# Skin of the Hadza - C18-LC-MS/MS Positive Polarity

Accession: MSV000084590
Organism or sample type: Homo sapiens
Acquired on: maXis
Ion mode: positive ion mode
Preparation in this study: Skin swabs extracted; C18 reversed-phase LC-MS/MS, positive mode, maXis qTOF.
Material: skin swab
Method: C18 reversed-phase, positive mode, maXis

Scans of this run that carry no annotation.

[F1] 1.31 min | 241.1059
115.980:47
127.978:30
139.992:52
149.867:44
163.029:33
167.090:54
172.097:39
181.084:34
182.949:47
183.065:43
183.100:100
195.124:65
195.209:9
196.135:37
197.994:37
217.035:62
217.947:33
218.035:37
218.999:56
223.051:33
225.143:57
230.920:45

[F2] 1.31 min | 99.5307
87.003:100
88.021:59
88.986:13
96.010:65
97.016:65
97.906:40

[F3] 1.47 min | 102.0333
79.017:34
88.023:100
88.059:3
90.021:15
90.986:3
92.028:7
97.027:25
98.053:1
99.022:16
100.034:13

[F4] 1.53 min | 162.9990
80.940:44
83.084:36
97.992:51
116.964:51
120.979:37
121.972:94
122.018:36
124.081:38
138.990:80
139.981:100
144.006:14
144.995:41
146.082:48
147.078:48
148.054:44
150.891:29
157.991:33
161.019:42
162.998:44

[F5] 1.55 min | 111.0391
77.043:4
79.017:57
87.005:64
88.021:89
91.022:43
96.009:56
97.029:100
99.011:42
106.037:58
106.115:10

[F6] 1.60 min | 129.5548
84.957:68
97.992:49
99.988:64
101.033:82
101.996:43
109.041:82
111.968:59
113.062:58
118.044:100
126.039:87

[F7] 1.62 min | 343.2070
133.082:18
183.101:100
183.127:17
194.932:20
216.154:13
234.895:19
250.154:16
250.954:23
261.137:18
265.071:18
265.988:31
266.974:18
277.912:25
282.050:16
283.056:15
284.060:18
287.047:27
296.067:19
307.216:22
324.113:25
327.206:19
329.183:14

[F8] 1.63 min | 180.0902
84.959:89
97.101:80
98.987:45
125.037:63
133.978:43
139.964:51
140.959:71
142.056:55
143.037:88
145.005:71
146.989:48
150.071:84
150.971:67
151.057:100
157.974:68
158.978:67
159.070:57
159.969:55
162.999:57
168.063:60
180.091:53

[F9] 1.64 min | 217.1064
81.031:12
84.958:16
123.080:18
125.060:21
125.988:14
147.064:13
152.048:14
152.068:13
155.108:32
158.918:13
172.960:21
173.007:17
176.937:18
181.045:14
183.109:12
186.935:16
194.937:16
201.019:17
207.091:17
208.949:17
209.009:22
217.106:100

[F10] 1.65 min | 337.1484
153.161:92
171.147:100
172.988:63
181.088:60
184.073:73
184.100:72
188.070:100
209.991:62
217.076:68
218.088:85
220.024:88
252.853:65
255.891:87
256.066:92
278.034:78
291.236:62
299.137:100
303.004:65
303.094:82
313.232:88
314.144:75
315.093:73

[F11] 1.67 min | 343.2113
155.071:20
165.097:14
168.001:17
172.103:14
181.084:16
181.123:19
183.099:100
184.108:17
184.899:11
185.107:11
201.123:13
225.109:14
259.081:12
270.069:16
279.036:14
283.077:15
297.039:14
307.066:11
308.147:18
324.106:11
327.209:14
343.210:20

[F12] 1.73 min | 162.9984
80.048:21
84.957:24
103.047:8
116.966:29
117.117:12
118.885:22
125.988:32
132.047:11
137.063:41
138.030:27
139.985:100
140.014:27
143.999:31
144.046:10
148.054:22
149.975:43
151.049:36
152.996:17
153.025:34
155.911:14
162.999:33

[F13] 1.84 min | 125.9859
84.957:76
94.996:100
102.972:64
105.937:67
105.984:7
107.084:47
109.045:67

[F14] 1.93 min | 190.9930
87.044:18
88.044:14
95.085:17
98.985:14
104.979:11
105.978:16
115.998:17
123.024:17
126.953:22
130.085:20
136.955:11
145.966:15
149.963:34
150.061:14
151.032:25
151.079:20
166.986:14
167.977:100
168.975:36
168.997:18
169.978:13
190.993:23

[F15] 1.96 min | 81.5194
79.016:100

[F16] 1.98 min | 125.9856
84.961:100
93.120:2
97.077:3
99.046:29
103.023:20
103.878:6
125.988:12

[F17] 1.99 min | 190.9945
91.054:15
98.955:25
105.974:15
121.970:40
125.993:17
130.090:18
132.109:18
133.024:15
139.981:25
144.018:18
144.103:31
149.966:30
154.969:21
155.104:15
157.086:17
158.061:16
166.981:38
167.980:100
168.040:19
168.066:18
172.136:21
179.073:17

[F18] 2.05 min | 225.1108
101.092:16
128.969:16
131.082:22
150.110:19
153.096:19
156.085:18
159.971:18
177.110:17
178.063:16
181.050:18
183.097:18
187.043:21
192.038:33
195.843:17
197.938:30
198.025:18
203.047:25
208.136:17
210.142:21
221.086:16
221.770:16
225.110:100

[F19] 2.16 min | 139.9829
80.949:20
82.025:25
83.062:2
97.064:13
98.006:19
98.955:51
106.035:8
111.081:18
113.095:16
113.960:12
114.092:14
116.966:31
116.985:16
117.962:20
118.026:21
118.143:6
120.981:18
121.973:17
122.025:14
126.963:13
131.976:24
139.981:100

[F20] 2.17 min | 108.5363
97.031:70
97.994:49
106.035:100
107.018:58

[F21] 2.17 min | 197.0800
98.957:21
110.040:32
125.059:36
131.974:30
132.969:20
137.058:18
139.035:19
149.070:14
150.093:18
151.041:56
151.077:31
152.041:31
154.083:19
165.905:24
167.976:22
172.957:20
176.067:24
179.116:32
180.946:22
181.085:19
183.030:37
197.077:100

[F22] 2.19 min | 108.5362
89.923:21
104.040:55
106.033:100

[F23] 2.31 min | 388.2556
76.042:35
89.058:24
119.050:24
123.119:35
133.086:53
143.110:25
157.068:35
185.080:25
194.136:25
205.013:28
220.063:33
241.149:28
268.969:26
270.145:28
297.104:26
309.195:29
339.830:24
344.138:25
352.178:26
371.230:100
372.228:43
388.258:42

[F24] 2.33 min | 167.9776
93.034:17
97.071:20
98.955:13
98.975:18
105.978:12
109.027:14
116.966:12
123.047:11
123.077:12
130.962:12
139.056:15
139.114:14
139.982:26
141.056:13
143.994:14
144.965:15
145.062:19
148.975:15
149.968:32
152.974:13
166.110:12
167.976:100

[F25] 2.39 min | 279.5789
97.026:31
162.068:24
179.057:21
180.080:27
182.995:23
183.068:23
185.009:34
185.079:35
207.058:22
208.070:21
209.033:22
223.058:34
226.024:23
226.164:31
236.038:25
244.022:28
249.001:22
251.066:21
259.068:53
260.068:24
268.068:100
277.073:25

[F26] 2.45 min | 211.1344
89.060:60
95.051:60
99.042:65
107.080:76
109.101:71
132.177:68
148.972:63
151.115:100
154.087:73
163.021:66
170.125:66
174.051:60
178.035:76
179.060:67
182.995:62
186.989:66
188.067:65
193.126:62
193.151:65
194.097:72
195.148:62
200.047:63

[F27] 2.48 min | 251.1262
93.068:9
95.093:11
129.053:9
130.907:10
137.105:11
142.035:14
161.060:9
174.070:13
183.049:9
185.050:13
186.052:10
188.146:10
196.104:11
201.061:10
207.047:14
210.977:11
220.071:14
228.059:10
230.902:14
235.128:11
243.020:10
251.127:100

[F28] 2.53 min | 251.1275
107.010:15
107.086:16
109.029:15
121.100:15
149.057:17
155.021:21
174.981:15
183.016:28
191.029:17
193.120:21
196.057:18
204.080:15
204.140:17
205.129:18
212.090:16
216.093:17
225.072:15
226.120:17
227.126:24
232.142:17
235.947:16
251.126:100

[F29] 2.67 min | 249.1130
97.026:37
116.045:48
131.091:50
136.988:40
153.067:45
153.092:44
157.091:64
159.105:54
173.101:46
185.042:43
193.065:100
193.131:50
198.067:62
199.075:44
209.970:47
213.116:43
214.948:53
217.073:42
221.116:50
229.116:43
231.122:56
232.118:46

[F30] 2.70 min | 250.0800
107.047:55
123.075:59
143.082:55
145.055:63
157.028:52
157.101:55
161.068:56
166.046:55
167.067:73
171.118:57
175.108:65
189.091:100
191.106:67
193.058:65
201.097:56
207.056:60
213.116:56
220.074:54
234.094:54
239.103:74
241.062:54
250.080:61
